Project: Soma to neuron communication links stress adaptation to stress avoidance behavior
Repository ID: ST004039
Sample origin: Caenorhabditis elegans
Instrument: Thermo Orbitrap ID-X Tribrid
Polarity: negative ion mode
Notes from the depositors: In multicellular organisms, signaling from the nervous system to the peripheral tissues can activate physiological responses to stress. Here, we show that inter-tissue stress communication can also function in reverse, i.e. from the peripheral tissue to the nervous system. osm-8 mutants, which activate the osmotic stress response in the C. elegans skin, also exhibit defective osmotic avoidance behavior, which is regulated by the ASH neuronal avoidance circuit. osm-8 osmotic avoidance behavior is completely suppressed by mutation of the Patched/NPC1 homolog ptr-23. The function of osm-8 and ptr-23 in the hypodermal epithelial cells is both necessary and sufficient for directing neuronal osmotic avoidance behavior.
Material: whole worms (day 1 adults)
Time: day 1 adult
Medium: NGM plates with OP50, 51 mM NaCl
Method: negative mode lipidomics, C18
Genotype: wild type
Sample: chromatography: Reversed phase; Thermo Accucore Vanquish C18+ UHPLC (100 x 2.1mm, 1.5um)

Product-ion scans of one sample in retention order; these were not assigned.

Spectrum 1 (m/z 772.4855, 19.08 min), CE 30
147.1130;4
152.9962;18
301.2181;3
303.2329;100
304.2379;15
305.2480;59
306.2522;7
425.4054;4
426.4035;4
439.2287;8
440.2315;3
441.2407;5
711.6692;41
712.6729;24

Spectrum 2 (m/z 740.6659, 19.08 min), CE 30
152.9960;17
281.2489;12
296.9178;10
301.2167;14
303.2328;15
405.3801;12
438.4275;15
522.3264;13
680.6533;19
681.6550;100

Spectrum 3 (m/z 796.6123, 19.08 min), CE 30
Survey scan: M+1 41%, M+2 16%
100.9335;100
108.9811;6
153.1145;6
158.9756;67
199.1014;6

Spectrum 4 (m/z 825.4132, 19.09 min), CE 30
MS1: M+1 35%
100.9347;67
145.0509;100
266.0498;75
272.9052;71
469.6969;73
505.5282;72
788.6078;87

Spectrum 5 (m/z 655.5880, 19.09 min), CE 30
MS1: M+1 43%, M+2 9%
75.2504;83
85.9023;93
108.2840;100
149.6185;90
155.3982;89

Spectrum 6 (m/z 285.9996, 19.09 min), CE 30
51.8713;18
59.0137;100
70.6664;15
78.7091;16
81.2103;16
193.6570;16
227.5750;16

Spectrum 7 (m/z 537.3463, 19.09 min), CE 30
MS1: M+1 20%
59.0139;100
93.0983;25
140.0239;27
160.9670;25
304.2175;29
346.2344;23
477.3270;47

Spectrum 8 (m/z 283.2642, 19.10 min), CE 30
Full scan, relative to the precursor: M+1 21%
201.0262;1
283.2642;100

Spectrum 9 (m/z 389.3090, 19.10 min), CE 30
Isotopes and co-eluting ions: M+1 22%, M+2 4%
59.0138;100
369.2831;2

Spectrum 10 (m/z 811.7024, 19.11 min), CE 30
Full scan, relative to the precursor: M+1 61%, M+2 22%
167.8989;100
447.3273;97

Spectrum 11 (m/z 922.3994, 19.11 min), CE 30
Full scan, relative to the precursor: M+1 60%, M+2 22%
100.9333;100
135.1016;12
158.9757;55
191.8674;12
266.2001;11
283.2657;52
284.2687;23
569.9269;11

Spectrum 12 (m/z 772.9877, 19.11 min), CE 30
121.0295;4
152.9956;25
301.2157;7
303.2332;100
303.2750;6
304.2353;20
305.2481;58
306.2534;17
325.3109;6
439.2252;4
441.2436;4
461.2948;4
506.1801;4
712.6741;9

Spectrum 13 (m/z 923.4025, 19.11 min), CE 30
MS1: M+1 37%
100.9333;100
101.9339;34
158.9761;27
338.1557;16
402.2697;16

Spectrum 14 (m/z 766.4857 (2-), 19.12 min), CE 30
152.9963;34
291.2338;42
293.2507;15
303.2326;100
305.2476;79
381.7186;14
439.2231;13
447.5142;13
500.1236;14
1006.7891;13
1051.6134;14

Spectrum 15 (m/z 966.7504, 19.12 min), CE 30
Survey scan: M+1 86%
142.1401;20
251.2020;27
253.2175;93
255.2353;38
265.2184;34
267.2333;92
279.2347;93
281.2482;100
909.1442;23

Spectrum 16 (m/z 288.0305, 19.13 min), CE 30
59.0138;100
185.9624;6
203.9730;13
227.9730;18
228.9801;4

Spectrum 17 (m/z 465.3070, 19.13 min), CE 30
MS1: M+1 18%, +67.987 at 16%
59.0138;100
61.9884;15
110.1258;8
405.2864;45

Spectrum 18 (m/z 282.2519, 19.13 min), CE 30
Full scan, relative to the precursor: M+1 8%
117.5135;6
121.6932;6
201.0259;10
282.2517;100

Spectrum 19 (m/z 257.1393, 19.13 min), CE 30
59.0138;60
163.8671;45
198.8824;42
257.1376;100

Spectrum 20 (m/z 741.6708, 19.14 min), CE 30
253.2179;5
281.2492;5
395.3935;4
396.3944;4
411.4026;4
423.4019;4
438.4300;8
439.4339;10
450.4342;5
451.4345;9
645.6393;5
680.6494;13
681.6557;100
682.6613;6

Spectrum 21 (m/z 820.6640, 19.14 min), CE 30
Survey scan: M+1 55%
141.0168;100
678.6421;3
679.6464;2

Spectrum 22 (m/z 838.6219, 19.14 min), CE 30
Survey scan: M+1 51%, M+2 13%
97.0660;4
100.9335;100
101.0245;2
158.9754;69
159.0665;4

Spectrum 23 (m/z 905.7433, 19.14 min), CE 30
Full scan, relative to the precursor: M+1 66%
112.0272;30
120.9259;30
155.9577;31
196.0380;29
203.2523;29
255.2334;100
775.5663;39

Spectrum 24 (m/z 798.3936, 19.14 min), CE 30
100.9336;49
117.0196;80
119.0352;69
148.9526;100
158.9755;77
264.2362;56
426.8374;59

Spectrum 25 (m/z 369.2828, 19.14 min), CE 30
59.0138;76
141.0173;22
348.8575;24
369.2842;100

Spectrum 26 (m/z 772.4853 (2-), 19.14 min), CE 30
152.9958;21
173.1484;10
191.5946;9
196.8641;9
303.2332;100
304.2370;44
305.2487;62
306.2521;18
310.3275;9
331.7990;9
421.4333;10
712.6771;40
713.6693;17

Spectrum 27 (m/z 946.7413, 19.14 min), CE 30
170.2743;80
368.0470;94
384.7611;70
873.7383;100

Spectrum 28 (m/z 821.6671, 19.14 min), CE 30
90.4331;3
117.7252;3
121.5912;3
141.0169;100
142.0207;10
294.3714;3

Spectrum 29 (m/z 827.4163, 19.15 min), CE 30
100.9344;52
133.2338;38
145.0502;100
456.7059;48

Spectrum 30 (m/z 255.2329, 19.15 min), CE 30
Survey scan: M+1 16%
255.1230;1
255.1982;7
255.2328;100
255.2590;2

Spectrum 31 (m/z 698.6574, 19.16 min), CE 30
110.6418;52
419.4444;54
639.6371;100

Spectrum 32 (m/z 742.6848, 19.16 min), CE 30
253.2207;6
254.2199;7
281.2508;10
395.3982;5
438.4286;13
439.4366;11
440.4366;8
450.4309;5
451.4372;12
452.4384;9
646.6437;6
680.6509;7
681.6592;15
682.6597;100

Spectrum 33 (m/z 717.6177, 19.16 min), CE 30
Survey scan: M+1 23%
103.9377;50
279.2311;56
337.3587;50
389.2514;58
679.6427;100

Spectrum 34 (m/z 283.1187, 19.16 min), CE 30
201.0254;100

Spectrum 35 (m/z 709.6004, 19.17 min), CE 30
223.2069;7
249.2226;6
363.3626;4
364.3670;5
380.3907;5
381.3885;6
397.3693;6
406.4050;16
407.4089;22
617.6068;6
619.6228;10
648.6306;10
649.6338;100
650.6353;6

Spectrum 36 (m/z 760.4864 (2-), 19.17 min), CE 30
152.9960;34
277.2169;15
278.2216;4
279.2328;60
280.2362;8
281.2494;8
303.2329;100
303.2749;5
304.2353;21
305.2487;61
306.2509;17
439.2255;19
441.2407;10
678.6436;8

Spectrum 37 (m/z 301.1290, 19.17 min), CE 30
59.0137;100
80.0146;23
87.0086;30
121.0300;34

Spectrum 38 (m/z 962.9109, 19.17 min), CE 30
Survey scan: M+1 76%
107.0631;4
283.2660;9
298.0891;6
365.3800;6
436.4232;6
678.6418;100
679.6535;12
740.7950;6
870.0126;5

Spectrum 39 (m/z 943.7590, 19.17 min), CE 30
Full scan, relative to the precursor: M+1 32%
104.2360;82
114.0053;87
121.1393;100

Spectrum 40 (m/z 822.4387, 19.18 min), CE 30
97.0481;9
99.9376;8
141.0168;100
238.8224;8
249.1217;8
815.0829;9

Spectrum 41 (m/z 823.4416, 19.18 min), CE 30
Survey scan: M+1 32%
87.1098;31
119.0956;23
141.0175;100
143.0365;32
337.7534;25
432.1056;28
480.5390;32
512.8328;28

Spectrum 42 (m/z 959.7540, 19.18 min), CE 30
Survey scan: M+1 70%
146.1809;95
244.2377;100
514.9042;94
526.9064;92
642.3044;98

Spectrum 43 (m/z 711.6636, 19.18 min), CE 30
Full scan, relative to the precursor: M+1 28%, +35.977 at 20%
79.0751;6
269.2482;4
281.2486;3
351.3614;5
352.3666;5
397.3695;11
398.3717;14
440.4106;7
441.4142;11
452.4098;5
453.4137;9
651.6314;4
693.6628;3
711.6700;100

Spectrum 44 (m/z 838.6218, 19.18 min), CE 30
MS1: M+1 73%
97.0665;11
100.9336;100
101.9338;20
149.0822;10
158.9758;65
159.9755;23
331.8043;10

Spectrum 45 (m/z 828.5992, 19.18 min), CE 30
109.9753;9
148.9524;63
253.2183;14
267.2329;100
281.2487;11
287.3579;7
295.2657;30
341.1615;7
381.3746;37
817.5416;9

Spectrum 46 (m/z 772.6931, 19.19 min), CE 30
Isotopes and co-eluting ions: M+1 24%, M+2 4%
102.0017;13
152.9955;31
303.2325;80
304.2378;28
305.2487;62
306.2539;14
330.7175;11
398.3813;13
692.6054;12
712.6779;33
713.6773;100

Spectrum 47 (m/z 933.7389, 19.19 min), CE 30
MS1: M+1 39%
141.0175;30
202.0641;25
283.2651;100
284.2690;28
614.4191;27
678.6404;36
767.5078;32

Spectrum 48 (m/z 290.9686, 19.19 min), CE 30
59.0139;23
61.9883;100
84.0227;6
137.1029;7

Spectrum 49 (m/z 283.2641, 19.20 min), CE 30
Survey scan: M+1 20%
283.1559;1
283.1972;1
283.2643;100
283.3289;1
283.3467;1

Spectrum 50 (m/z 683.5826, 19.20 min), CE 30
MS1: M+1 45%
285.2134;80
326.8911;83
329.9926;91
454.8829;81
532.0505;98
623.5905;100

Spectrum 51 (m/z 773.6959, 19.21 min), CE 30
86.1157;4
152.9956;26
303.2330;89
304.2361;22
305.2486;100
306.2530;22
439.2263;11
442.4219;4
712.6762;11
713.6767;31

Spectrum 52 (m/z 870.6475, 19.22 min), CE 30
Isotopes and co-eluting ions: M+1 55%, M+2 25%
100.9336;100
113.0607;8
158.9751;85

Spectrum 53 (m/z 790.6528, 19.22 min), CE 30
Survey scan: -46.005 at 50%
109.4487;100
152.4485;77
686.0535;88

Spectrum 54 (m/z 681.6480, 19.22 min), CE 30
253.2162;13
353.4029;11
395.4002;11
396.3928;11
438.4319;22
439.4364;25
451.4287;11
507.4123;11
589.9649;12
681.6552;100

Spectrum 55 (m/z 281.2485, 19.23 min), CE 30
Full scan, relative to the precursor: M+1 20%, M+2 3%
81.0264;1
281.2487;100

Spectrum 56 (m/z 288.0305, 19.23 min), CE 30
59.0138;100
185.9625;6
203.9731;11
227.9731;16
228.9800;4

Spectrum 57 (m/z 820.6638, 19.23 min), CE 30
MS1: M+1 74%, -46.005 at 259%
97.3345;32
113.4200;35
123.8432;35
141.0172;100
164.7158;34

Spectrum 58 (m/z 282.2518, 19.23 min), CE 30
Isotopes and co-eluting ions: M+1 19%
58.8999;5
174.0787;5
201.0243;7
282.2516;100

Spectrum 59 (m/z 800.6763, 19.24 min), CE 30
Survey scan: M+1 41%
99.9883;23
121.0301;100
143.0282;32
678.6456;32

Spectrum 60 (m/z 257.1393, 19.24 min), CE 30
59.0139;34
87.0088;42
143.9520;37
153.0925;67
203.9737;32
228.2732;28
257.1414;100
